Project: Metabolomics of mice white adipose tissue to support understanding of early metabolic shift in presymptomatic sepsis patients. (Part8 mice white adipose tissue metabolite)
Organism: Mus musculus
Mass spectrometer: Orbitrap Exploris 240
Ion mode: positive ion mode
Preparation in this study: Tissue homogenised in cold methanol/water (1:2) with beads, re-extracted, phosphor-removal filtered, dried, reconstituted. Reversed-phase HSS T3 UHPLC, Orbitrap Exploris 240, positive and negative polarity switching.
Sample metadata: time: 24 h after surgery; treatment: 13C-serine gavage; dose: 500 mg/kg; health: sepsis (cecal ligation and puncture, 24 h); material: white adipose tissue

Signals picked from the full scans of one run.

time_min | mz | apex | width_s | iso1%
9.55 | 247.227 | 3.0e6 | 4 | 15
9.55 | 543.340 | 2.6e6 | 9 | 63
9.55 | 403.233 | 2.2e6 | 4 | 25
9.55 | 107.070 | 1.1e6 | 5 | -
9.57 | 521.327 | 2.5e6 | 9 | 65
9.57 | 291.253 | 1.5e6 | 3 | 17
9.59 | 499.314 | 2.2e6 | 9 | 60
9.60 | 477.301 | 1.8e6 | 9 | 53
9.61 | 87.080 | 2.8e7 | 8 | -
9.62 | 325.199 | 1.8e6 | 4 | 17
9.62 | 285.206 | 1.4e6 | 4 | 16
9.62 | 455.288 | 1.0e6 | 9 | 50
9.64 | 101.096 | 5.6e6 | 13 | -
9.64 | 848.516 | 1.1e6 | 9 | 51
9.65 | 804.489 | 1.3e6 | 9 | 51
9.65 | 422.311 | 1.2e6 | 5 | 24
9.66 | 427.267 | 2.5e6 | 5 | 26
9.67 | 217.143 | 1.6e6 | 4 | 12
9.67 | 760.463 | 1.4e6 | 9 | 42
9.68 | 287.222 | 1.9e7 | 7 | 18
9.68 | 245.175 | 5.8e6 | 4 | 14
9.68 | 309.204 | 2.1e6 | 7 | 16
9.68 | 203.128 | 1.5e6 | 4 | 12
9.68 | 716.437 | 1.1e6 | 9 | 46
9.68 | 185.117 | 9.5e5 | 5 | -
9.71 | 672.411 | 9.7e5 | 9 | 42
9.73 | 87.080 | 2.7e7 | 9 | -
9.74 | 199.169 | 2.1e7 | 4 | 12
9.74 | 111.117 | 1.0e7 | 3 | 9
9.74 | 304.248 | 6.8e6 | 4 | 18
9.74 | 69.070 | 1.9e6 | 26 | 5
9.75 | 444.362 | 2.6e6 | 4 | 30
9.75 | 449.318 | 1.0e6 | 4 | 26
9.89 | 87.080 | 2.7e7 | 15 | -
9.97 | 568.340 | 1.2e6 | 4 | 37
9.99 | 463.131 | 1.8e6 | 4 | 40
10.00 | 73.065 | 6.5e6 | 18 | -
10.00 | 101.096 | 5.5e6 | 14 | -
10.03 | 544.340 | 6.0e6 | 4 | 33
10.03 | 72.081 | 5.1e6 | 91 | -
10.03 | 402.358 | 1.9e6 | 4 | 28
10.04 | 520.339 | 1.9e7 | 4 | 29
10.06 | 272.258 | 1.4e6 | 5 | 17
10.16 | 228.232 | 9.7e5 | 5 | 16
10.18 | 101.096 | 5.5e6 | 16 | -
10.21 | 87.080 | 2.7e7 | 28 | -
10.21 | 73.065 | 6.5e6 | 5 | -
10.29 | 251.047 | 6.3e6 | 4 | 14
10.41 | 520.340 | 2.4e6 | 5 | 28
10.48 | 101.096 | 5.2e6 | 7 | -
10.61 | 488.325 | 1.0e6 | 5 | 20
10.65 | 325.235 | 5.4e6 | 5 | 18
10.65 | 303.253 | 2.8e6 | 4 | 16
10.65 | 285.242 | 2.0e6 | 5 | 18
10.83 | 101.096 | 5.2e6 | 10 | -
10.92 | 573.358 | 9.9e5 | 6 | 63
10.96 | 551.345 | 1.0e6 | 6 | 61
11.04 | 677.335 | 1.4e6 | 116 | -
11.05 | 87.080 | 2.7e7 | 24 | -
11.07 | 682.290 | 2.1e6 | 118 | 30
11.08 | 522.355 | 1.7e6 | 5 | 28
11.11 | 413.266 | 1.0e6 | 11 | 25
11.12 | 391.284 | 3.2e6 | 12 | 25
11.13 | 101.096 | 5.3e6 | 21 | -
11.15 | 512.416 | 1.0e6 | 5 | 30
11.19 | 275.258 | 2.3e6 | 5 | 16
11.19 | 468.390 | 1.2e6 | 5 | 26
11.20 | 654.332 | 1.8e6 | 5 | 37
11.21 | 424.363 | 1.2e6 | 5 | 31
11.22 | 380.337 | 1.0e6 | 5 | 24
11.23 | 319.284 | 1.1e6 | 4 | 19
11.37 | 101.096 | 5.3e6 | 7 | -
11.45 | 87.080 | 2.7e7 | 18 | -
11.46 | 73.065 | 6.6e6 | 17 | -
11.55 | 101.096 | 5.3e6 | 14 | -
11.65 | 72.081 | 4.5e6 | 55 | -
11.73 | 371.316 | 1.1e6 | 13 | 25
11.79 | 73.065 | 6.6e6 | 20 | -
11.79 | 101.096 | 5.5e6 | 12 | -
11.92 | 440.410 | 5.6e6 | 5 | 29
12.05 | 101.096 | 5.1e6 | 5 | -
12.13 | 87.080 | 2.7e7 | 13 | -
12.14 | 73.065 | 6.6e6 | 24 | -
12.14 | 101.096 | 5.2e6 | 3 | -
12.18 | 101.096 | 5.2e6 | 3 | -
12.20 | 256.263 | 4.4e6 | 6 | 18
12.29 | 87.080 | 2.6e7 | 10 | -
12.41 | 331.284 | 1.1e6 | 7 | 19
12.41 | 313.274 | 9.5e5 | 7 | 21
12.43 | 353.266 | 2.6e6 | 6 | 20
12.44 | 101.096 | 5.3e6 | 6 | -
12.49 | 73.065 | 6.4e6 | 7 | -
12.59 | 73.065 | 6.0e6 | 4 | -
12.67 | 87.080 | 2.5e7 | 3 | -
12.79 | 101.096 | 5.2e6 | 8 | -
12.92 | 282.279 | 1.3e6 | 7 | 17
12.97 | 72.081 | 4.6e6 | 26 | -
13.00 | 73.065 | 6.5e6 | 18 | -
13.00 | 101.096 | 5.6e6 | 18 | -
13.02 | 353.266 | 3.5e7 | 7 | 20
13.02 | 331.284 | 2.5e7 | 7 | 20
13.02 | 313.274 | 1.2e7 | 7 | 22
13.02 | 348.311 | 5.0e6 | 7 | 22
13.02 | 369.240 | 2.8e6 | 7 | 22
13.02 | 683.543 | 2.6e6 | 5 | 43
13.02 | 239.237 | 9.7e5 | 7 | 16
13.03 | 69.070 | 1.1e6 | 3 | 8
13.04 | 87.080 | 2.8e7 | 10 | -
13.20 | 87.080 | 2.7e7 | 13 | -
13.25 | 101.096 | 5.3e6 | 5 | -
13.26 | 72.081 | 4.1e6 | 8 | -
13.38 | 101.096 | 5.2e6 | 9 | -
13.44 | 72.081 | 4.4e6 | 16 | -
13.45 | 87.080 | 2.7e7 | 3 | -
13.51 | 101.096 | 5.3e6 | 10 | -
13.52 | 73.065 | 6.4e6 | 16 | -
13.61 | 101.096 | 5.1e6 | 4 | -
13.63 | 87.080 | 2.5e7 | 3 | -
13.67 | 101.096 | 5.1e6 | 3 | -
13.71 | 87.080 | 2.7e7 | 9 | -
13.81 | 72.081 | 4.4e6 | 15 | -
13.82 | 101.096 | 5.2e6 | 12 | -
13.87 | 73.065 | 5.9e6 | 5 | -
13.95 | 101.096 | 5.3e6 | 5 | -
13.98 | 72.081 | 4.6e6 | 8 | -
14.01 | 101.096 | 5.3e6 | 7 | -
14.04 | 72.081 | 4.2e6 | 10 | -
14.18 | 72.081 | 5.0e6 | 4 | -
14.20 | 101.096 | 5.2e6 | 4 | -
14.21 | 73.065 | 6.3e6 | 10 | -
14.22 | 87.080 | 2.7e7 | 18 | -
14.29 | 72.081 | 4.6e6 | 6 | -
14.36 | 73.065 | 6.1e6 | 3 | -
14.42 | 72.081 | 4.4e6 | 7 | -
14.46 | 101.096 | 5.3e6 | 12 | -
14.59 | 73.065 | 6.1e6 | 13 | -
14.61 | 101.096 | 5.2e6 | 16 | -
14.64 | 312.326 | 2.9e6 | 16 | 22
14.70 | 87.080 | 2.6e7 | 9 | -
14.90 | 87.080 | 2.6e7 | 11 | 0
14.90 | 101.096 | 5.2e6 | 10 | -
